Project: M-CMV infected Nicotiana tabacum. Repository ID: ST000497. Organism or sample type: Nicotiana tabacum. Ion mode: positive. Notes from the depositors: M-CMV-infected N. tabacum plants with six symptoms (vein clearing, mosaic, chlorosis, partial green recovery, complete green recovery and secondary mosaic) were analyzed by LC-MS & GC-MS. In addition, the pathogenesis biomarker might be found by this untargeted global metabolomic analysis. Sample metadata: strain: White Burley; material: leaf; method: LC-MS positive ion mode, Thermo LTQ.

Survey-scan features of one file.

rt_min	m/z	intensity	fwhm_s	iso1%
5.17	623.7	2.1e4	5	-
5.17	685.3	1.7e4	8	-
5.17	615.6	1.6e4	3	-
5.17	405.5	1.5e4	3	-
5.17	507.4	1.4e4	9	-
5.17	399.4	1.4e4	5	-
5.17	389.4	1.3e4	8	-
5.18	904.3	2.5e4	5	-
5.18	228.2	2.0e4	4	-
5.18	385.6	1.6e4	3	-
5.18	638.0	1.6e4	4	-
5.18	931.7	1.3e4	9	-
5.19	881.0	3.8e4	4	38
5.19	853.4	2.7e4	7	-
5.19	246.2	2.6e4	5	-
5.19	721.5	2.0e4	5	58
5.19	852.5	1.8e4	2	-
5.19	621.7	1.4e4	6	-
5.19	631.7	1.3e4	3	-
5.19	404.2	5.6e4	2	-
5.19	238.2	4.5e4	2	-
5.19	464.3	3.7e4	2	-
5.19	243.3	3.2e4	4	-
5.19	729.3	2.9e4	3	-
5.19	409.4	2.9e4	2	28
5.19	904.0	2.8e4	4	-
5.19	694.7	2.5e4	5	-
5.19	387.4	2.4e4	5	-
5.19	229.2	2.4e4	3	-
5.19	771.7	1.7e4	4	-
5.19	738.4	1.4e4	4	-
5.19	603.6	1.4e4	3	-
5.19	571.7	1.3e4	4	-
5.20	310.2	5.9e4	3	-
5.20	468.6	5.0e4	2	-
5.20	484.3	4.6e4	1	-
5.20	369.5	4.0e4	7	-
5.20	309.3	3.6e4	25	-
5.20	319.3	3.0e4	4	-
5.20	510.2	2.8e4	2	-
5.20	469.5	2.7e4	5	39
5.20	401.7	2.7e4	4	-
5.20	367.3	2.4e4	3	-
5.20	524.3	2.3e4	2	-
5.20	515.5	1.7e4	2	-
5.20	693.5	1.2e4	3	-
5.21	195.1	6.2e4	5	-
5.21	375.4	4.7e4	5	-
5.21	311.3	3.6e4	3	-
5.21	265.3	2.7e4	5	-
5.21	260.2	2.6e4	6	-
5.21	635.7	1.5e4	4	-
5.21	483.5	1.4e4	2	-
5.22	699.6	6.4e4	3	-
5.22	731.7	4.1e4	2	53
5.22	368.6	3.1e4	3	-
5.22	127.1	2.8e4	5	-
5.22	905.9	2.1e4	7	-
5.22	590.8	2.0e4	3	-
5.22	352.4	1.7e4	6	-
5.22	856.1	1.4e4	3	-
5.22	999.0	1.4e4	3	-
5.22	350.3	1.3e4	3	-
5.22	599.4	1.3e4	5	-
5.22	726.5	4.8e4	2	-
5.22	694.3	2.2e4	6	-
5.22	792.5	2.0e4	5	-
5.22	336.3	1.8e4	15	-
5.22	192.2	1.6e4	14	-
5.22	283.3	1.6e4	10	-
5.22	141.1	1.5e4	5	-
5.22	977.1	1.3e4	5	-
5.23	457.2	6.2e4	3	34
5.23	374.3	5.5e4	2	-
5.23	863.3	2.2e4	4	68
5.23	837.0	1.6e4	4	-
5.24	879.1	3.5e4	7	-
5.24	905.2	2.4e4	10	-
5.24	257.3	1.6e4	5	-
5.24	364.3	1.5e4	7	-
5.24	382.5	1.5e4	4	-
5.24	685.7	1.4e4	3	-
5.24	888.6	1.3e4	7	-
5.24	398.6	1.3e4	4	-
5.24	990.7	7.0e4	2	58
5.24	343.3	6.6e4	3	-
5.24	992.6	6.5e4	4	38
5.24	321.4	5.8e4	4	-
5.24	666.4	4.9e4	4	-
5.24	397.1	4.6e4	2	-
5.24	342.2	4.2e4	2	-
5.24	854.2	3.9e4	15	-
5.24	363.4	3.0e4	2	-
5.24	989.5	2.4e4	2	-
5.24	852.9	2.1e4	3	-
5.24	793.4	2.0e4	9	-
5.24	685.0	1.4e4	2	-
5.25	335.4	4.8e4	2	-
5.25	295.5	4.6e4	7	-
5.25	331.3	4.3e4	3	-
5.25	355.4	4.3e4	2	-
5.25	262.2	2.9e4	5	-
5.25	902.3	2.9e4	14	-
5.25	307.3	2.3e4	4	-
5.25	765.4	2.1e4	5	-
5.25	643.8	2.0e4	2	-
5.25	684.2	1.9e4	3	-
5.25	411.4	1.9e4	2	-
5.25	789.5	1.8e4	3	-
5.25	392.2	1.6e4	6	-
5.25	624.3	1.6e4	5	-
5.25	965.6	1.5e4	3	-
5.25	940.0	1.4e4	8	-
5.25	764.1	1.3e4	4	-
5.25	427.3	1.3e4	12	-
5.25	294.0	6.4e4	2	-
5.25	383.5	3.4e4	5	-
5.25	299.3	2.7e4	2	-
5.25	901.9	2.0e4	11	-
5.25	300.5	1.5e4	3	-
5.26	729.5	6.3e4	2	-
5.26	857.6	2.2e4	5	-
5.26	928.7	1.8e4	3	87
5.26	242.2	1.4e4	3	-
5.27	672.7	3.4e4	3	-
5.27	478.3	3.3e4	3	45
5.27	856.5	2.0e4	5	-
5.27	877.2	1.4e4	5	-
5.27	948.7	1.3e4	2	-
5.28	681.7	6.8e4	3	-
5.28	723.6	4.5e4	3	51
5.28	881.1	3.9e4	5	-
5.28	673.6	2.7e4	4	-
5.28	864.9	2.5e4	2	-
5.28	793.9	2.2e4	4	-
5.28	925.7	2.0e4	3	39
5.28	887.9	1.9e4	5	-
5.28	861.0	1.6e4	5	-
5.28	536.5	1.6e4	5	-
5.28	852.4	1.4e4	2	-
5.28	833.9	1.2e4	3	-
5.28	675.7	4.2e4	3	-
5.28	718.1	3.5e4	2	46
5.28	674.6	3.1e4	3	-
5.28	677.2	2.6e4	2	-
5.28	286.5	2.5e4	7	-
5.28	492.3	2.1e4	4	-
5.28	676.4	2.0e4	2	-
5.28	118.2	1.9e4	3	-
5.28	230.2	1.7e4	10	-
5.28	162.1	1.4e4	4	-
5.28	429.3	1.3e4	2	-
5.28	621.7	1.3e4	2	-
5.29	766.2	3.9e4	15	-
5.29	389.4	2.7e4	2	-
5.29	491.5	2.2e4	3	-
5.29	658.2	1.9e4	3	-
5.29	261.4	1.7e4	3	-
5.29	623.5	1.4e4	8	-
5.29	390.4	1.4e4	5	-
5.30	706.9	7.3e4	2	-
5.30	700.8	6.7e4	3	-
5.30	707.9	5.9e4	1	30
5.30	642.7	2.4e4	2	63
5.30	920.8	2.1e4	2	-
5.30	883.7	1.7e4	3	-
5.30	193.2	1.6e4	5	-
5.30	918.3	1.4e4	4	-
5.30	270.3	1.3e4	3	-
5.30	526.8	4.3e4	1	39
5.30	334.3	3.5e4	2	-
5.30	906.6	2.9e4	4	-
5.30	878.1	2.7e4	11	-
5.30	267.3	1.8e4	7	-
5.30	863.8	1.8e4	5	-
5.30	910.7	1.7e4	4	-
5.30	641.6	1.3e4	6	-
5.31	743.5	5.7e4	2	32
5.31	255.3	3.2e4	2	-
5.31	738.2	2.4e4	3	-
5.31	605.1	2.2e4	3	-
5.31	902.9	2.0e4	4	-
5.31	284.3	2.0e4	5	-
5.31	599.3	2.0e4	6	-
5.31	975.9	1.7e4	5	-
5.31	634.9	1.5e4	5	-
5.31	535.4	1.5e4	3	-
5.31	411.4	1.5e4	5	-
5.31	189.2	1.3e4	4	-
5.32	312.0	6.0e4	2	-
5.32	277.3	3.7e4	2	-
5.32	317.4	3.6e4	2	-
5.32	601.3	3.4e4	2	-
5.32	313.2	2.2e4	4	-
5.32	644.8	1.8e4	1	-
5.32	595.3	1.8e4	3	-
5.32	858.7	1.6e4	9	-
5.32	606.4	1.6e4	3	-
5.32	600.2	1.5e4	3	-
5.32	379.3	1.4e4	2	-
